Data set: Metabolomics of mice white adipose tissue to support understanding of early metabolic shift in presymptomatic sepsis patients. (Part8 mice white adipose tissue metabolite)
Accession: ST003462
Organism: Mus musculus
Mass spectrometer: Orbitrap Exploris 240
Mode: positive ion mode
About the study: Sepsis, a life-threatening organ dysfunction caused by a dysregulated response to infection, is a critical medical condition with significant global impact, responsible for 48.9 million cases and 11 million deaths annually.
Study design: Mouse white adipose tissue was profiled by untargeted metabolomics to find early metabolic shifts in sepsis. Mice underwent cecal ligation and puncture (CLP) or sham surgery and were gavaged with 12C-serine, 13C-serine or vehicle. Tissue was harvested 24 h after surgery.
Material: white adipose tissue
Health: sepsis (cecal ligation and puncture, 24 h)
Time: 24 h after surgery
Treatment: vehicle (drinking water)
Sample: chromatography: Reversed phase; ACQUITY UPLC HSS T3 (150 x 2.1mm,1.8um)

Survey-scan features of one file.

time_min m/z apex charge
8.36 447.283 2.0e6 2
8.36 294.206 1.1e6 1
8.38 87.080 2.6e7 -
8.38 101.096 5.6e6 -
8.38 744.453 2.0e6 1
8.38 788.479 1.5e6 1
8.38 231.159 1.5e6 -
8.38 425.270 1.3e6 2
8.38 832.505 1.1e6 1
8.39 700.427 2.2e6 1
8.39 656.401 2.1e6 1
8.39 612.374 1.6e6 1
8.39 568.348 1.3e6 1
8.40 309.206 2.0e6 1
8.40 524.322 1.1e6 1
8.41 87.080 2.5e7 -
8.41 345.275 3.2e6 1
8.43 189.073 1.2e6 -
8.44 239.164 1.9e6 1
8.46 198.185 1.2e6 -
8.48 324.274 3.1e6 1
8.48 291.195 1.2e6 1
8.50 343.296 3.7e6 1
8.52 161.096 3.3e6 1
8.52 299.162 3.2e6 1
8.52 277.180 2.9e6 1
8.52 203.107 1.8e6 1
8.52 221.117 1.2e6 1
8.53 354.285 2.0e6 1
8.62 73.065 6.3e6 -
8.62 235.169 1.2e6 1
8.63 302.305 4.1e6 1
8.67 245.175 6.3e6 1
8.67 115.039 4.8e6 1
8.67 171.102 3.1e6 1
8.77 249.185 3.4e6 1
8.79 444.362 1.6e6 1
8.79 451.276 1.1e6 1
8.80 435.302 1.2e7 1
8.80 101.096 5.9e6 -
8.80 93.741 4.2e6 -
8.80 540.269 2.5e6 1
8.80 467.239 2.3e6 1
8.80 376.293 2.0e6 -
8.80 91.849 8.8e5 -
8.80 657.928 8.5e5 -
8.81 430.346 3.8e8 1
8.81 842.659 1.8e8 1
8.81 825.632 4.6e7 1
8.81 377.299 4.2e7 1
8.81 847.614 2.4e7 1
8.81 359.288 1.3e7 1
8.81 395.309 8.7e6 1
8.81 358.282 8.1e6 -
8.81 93.630 8.0e6 -
8.81 202.078 4.5e6 1
8.81 841.653 3.4e6 -
8.81 429.340 3.3e6 -
8.81 879.551 2.5e6 1
8.81 132.958 2.1e6 -
8.81 91.738 1.9e6 -
8.81 863.587 1.8e6 1
8.81 315.300 1.5e6 1
8.81 93.628 1.3e6 -
8.81 203.086 1.2e6 -
8.81 93.853 1.1e6 -
8.81 413.320 9.9e5 -
8.81 94.180 9.3e5 -
8.81 213.148 8.8e5 -
8.82 87.080 2.9e7 -
8.82 73.065 8.4e6 -
8.83 783.553 1.4e6 1
8.84 331.248 1.4e7 1
8.84 257.211 1.5e6 -
8.84 366.285 1.1e6 -
8.86 371.240 1.4e7 1
8.86 313.143 7.5e6 1
8.86 91.054 3.7e6 1
8.86 310.310 1.3e6 1
8.86 335.125 1.2e6 1
8.87 205.086 5.2e6 1
8.88 149.023 7.8e6 1
8.88 279.159 6.5e6 -
8.88 244.227 5.9e6 1
8.88 163.039 1.6e6 -
8.88 266.209 1.2e6 1
8.92 361.222 1.9e6 1
8.93 259.190 4.8e6 1
8.93 389.112 3.7e6 1
8.93 297.082 3.3e6 -
8.93 223.064 1.5e6 -
8.93 167.055 1.1e6 -
8.93 371.101 8.6e5 1
8.94 200.201 1.2e7 1
8.94 222.183 1.3e6 1
8.98 149.023 1.7e7 1
8.98 279.159 1.4e7 1
8.98 205.086 1.4e7 1
8.98 163.039 4.1e6 1
8.98 301.141 3.1e6 1
9.01 185.117 2.3e6 1
9.04 271.227 1.5e6 1
9.04 285.242 8.7e5 1
9.05 297.204 2.9e6 1
9.06 191.086 3.3e6 1
9.07 366.285 1.1e7 1
9.07 257.211 4.1e6 1
9.07 233.190 1.4e6 1
9.09 371.240 6.9e7 1
9.09 331.248 4.4e7 1
9.09 87.080 2.8e7 -
9.09 349.258 1.5e7 1
9.09 387.214 3.8e6 1
9.09 380.301 2.0e6 1
9.13 200.201 1.3e6 1
9.14 416.367 3.1e6 1
9.17 247.227 8.7e5 1
9.20 440.268 2.4e6 1
9.20 336.311 2.3e6 1
9.20 443.205 2.0e6 1
9.20 421.223 1.2e6 1
9.20 416.268 1.1e6 1
9.20 319.284 9.2e5 1
9.20 459.179 8.5e5 1
9.21 291.253 1.2e6 1
9.23 273.185 1.5e6 1
9.26 297.204 4.4e7 1
9.26 87.080 2.7e7 -
9.26 399.235 3.5e6 1
9.26 571.418 2.3e6 1
9.26 359.243 1.9e6 1
9.26 394.280 1.3e6 1
9.27 257.211 2.8e7 1
9.27 275.222 2.0e7 1
9.27 183.174 2.4e6 1
9.27 313.178 2.1e6 1
9.27 292.248 1.5e6 1
9.28 72.081 5.4e6 -
9.28 460.294 3.6e6 1
9.28 380.337 3.4e6 1
9.28 487.231 1.1e6 1
9.28 465.249 1.0e6 1
9.29 251.201 3.9e6 1
9.29 268.227 1.0e6 1
9.29 191.179 9.7e5 -
9.36 424.363 4.2e6 1
9.36 504.320 3.1e6 1
9.43 381.298 8.0e6 1
9.43 468.389 4.3e6 1
9.43 427.267 2.7e6 1
9.43 422.311 1.8e6 1
9.43 548.346 1.6e6 1
9.43 405.285 8.5e5 1
9.45 359.316 5.5e6 1
9.45 341.305 1.8e6 1
9.45 376.342 1.6e6 1
9.46 371.327 1.3e6 1
9.48 87.080 2.7e7 -
9.49 512.416 2.6e6 1
9.49 592.373 1.2e6 1
9.49 653.406 1.0e6 2
9.50 631.393 1.2e6 2
9.51 609.379 1.8e6 2
9.52 587.366 2.1e6 2
9.52 258.243 9.9e5 -
9.55 87.080 2.8e7 -
9.55 247.227 2.9e6 1
9.55 565.353 2.5e6 2
9.55 403.233 2.2e6 1
9.55 556.442 1.3e6 1
9.55 636.399 9.7e5 1
9.56 543.340 2.4e6 2
9.56 107.070 1.0e6 -
9.56 425.215 9.0e5 1
9.58 521.327 2.5e6 2
9.58 291.253 1.6e6 1
9.59 499.314 2.2e6 2
9.60 477.301 1.7e6 2
9.62 325.199 1.9e6 1
9.62 285.206 1.4e6 1
9.62 455.288 1.1e6 2
9.64 848.516 9.8e5 1
9.66 804.489 1.3e6 1
9.67 427.267 2.5e6 1
9.67 422.311 1.2e6 1
9.67 405.285 8.8e5 1
9.68 217.143 1.7e6 1
9.68 760.463 1.3e6 1
9.69 287.222 1.9e7 1
9.69 245.175 5.8e6 1
9.69 309.204 2.0e6 -
9.69 203.128 1.6e6 1
9.69 716.437 1.3e6 1
9.69 185.117 9.9e5 -
9.71 672.411 9.7e5 1
9.74 199.169 2.1e7 1
9.74 111.117 1.0e7 1
9.74 304.248 7.2e6 1
9.75 444.362 1.7e6 1
9.76 87.080 2.7e7 -
9.85 87.080 2.6e7 -
9.97 568.340 1.2e6 1
10.00 463.131 2.0e6 1
10.01 73.065 6.8e6 -
10.03 544.340 1.3e7 1
10.03 402.358 1.9e6 1
10.04 520.340 2.0e7 1
10.05 272.258 1.4e6 1
10.16 228.232 1.0e6 1
10.29 251.047 6.8e6 1
10.33 87.080 2.7e7 -
10.34 544.340 8.9e5 1
10.40 87.080 2.6e7 -
10.40 520.340 1.7e6 1
10.48 87.080 2.7e7 -
10.56 73.065 6.1e6 -
10.60 488.325 9.1e5 1
10.62 87.080 2.6e7 -
10.64 101.096 5.4e6 -
10.65 325.235 6.3e6 1
10.65 303.253 3.1e6 1
10.65 285.242 2.5e6 1
10.73 452.395 8.8e5 1
10.73 532.351 8.7e5 1
10.80 87.080 2.7e7 -
10.80 698.264 9.3e5 -
10.82 73.065 5.9e6 -
10.91 677.335 1.4e6 -
10.92 573.358 1.1e6 2
10.94 87.080 2.7e7 -
10.95 551.345 9.4e5 2
11.05 660.308 8.9e5 -
11.08 522.355 1.3e6 1
11.14 87.080 2.7e7 -
11.15 391.284 3.2e6 1
11.15 512.416 1.2e6 1
11.15 413.266 9.7e5 1
11.18 682.290 2.1e6 -
11.18 468.389 1.1e6 1
11.19 73.065 6.0e6 -
11.19 275.258 2.3e6 1
11.20 424.363 1.2e6 1
11.21 654.332 1.6e6 1
11.22 380.337 9.7e5 1
11.23 319.284 1.0e6 1
11.37 87.080 2.5e7 -
11.44 87.080 2.6e7 -
11.56 73.065 6.3e6 -
11.59 101.096 5.3e6 -
11.65 87.080 2.7e7 -
11.74 371.316 1.2e6 1
11.76 554.176 8.5e5 1
11.77 73.065 6.2e6 -
11.79 87.080 2.7e7 -
11.88 87.080 2.6e7 -
11.92 440.410 3.4e6 1
11.96 73.065 6.5e6 -
11.98 101.096 5.1e6 -
12.05 87.080 2.6e7 -
12.19 101.096 5.3e6 -
12.19 256.263 4.4e6 1
12.19 278.245 8.5e5 1
12.23 73.065 6.4e6 -
12.27 87.080 2.6e7 -
12.35 87.080 2.5e7 -
12.36 73.065 6.4e6 -
12.37 101.096 5.2e6 -
12.41 331.284 1.3e6 1
12.41 313.274 1.3e6 1
12.42 353.266 3.4e6 1
12.43 72.081 4.7e6 -
12.50 73.065 6.6e6 -
12.56 101.096 5.3e6 -
12.57 87.080 2.7e7 -
12.69 72.081 4.7e6 -
12.73 87.080 2.6e7 -
12.78 73.065 6.3e6 -
12.78 101.096 5.1e6 -
12.80 87.080 2.6e7 -
12.92 282.279 1.1e6 1
12.96 101.096 5.5e6 -
12.99 73.065 6.7e6 -
13.00 362.327 1.3e6 -
13.01 331.284 4.3e7 1
13.01 348.311 8.5e6 1
13.01 683.543 5.5e6 1
13.01 369.240 3.6e6 1
13.02 353.266 4.7e7 1
13.02 313.274 2.0e7 1
13.02 239.237 1.6e6 1
13.02 374.307 1.0e6 1
13.03 87.080 2.9e7 -
13.03 73.065 6.8e6 -
13.20 87.080 2.7e7 -
13.21 73.065 6.1e6 -
13.30 87.080 2.6e7 1
13.35 87.080 2.6e7 -
13.43 73.065 6.1e6 -
13.46 73.065 6.4e6 -
13.55 87.080 2.6e7 -
13.55 73.065 6.5e6 -
13.60 73.065 6.2e6 -
13.65 87.080 2.6e7 -
13.71 87.080 2.5e7 -
13.72 72.081 4.6e6 -
13.76 87.080 2.5e7 -
13.76 73.065 6.2e6 -
13.82 73.065 5.8e6 -
13.84 72.081 4.5e6 -
13.93 101.096 5.3e6 -
13.94 73.065 6.3e6 -
14.09 73.065 6.0e6 -
14.13 73.065 5.6e6 -
14.36 132.958 2.0e6 -
14.43 87.080 2.5e7 -
14.47 87.080 2.5e7 -
14.65 101.096 5.3e6 -
14.65 312.326 2.8e6 1
14.85 73.065 6.2e6 -
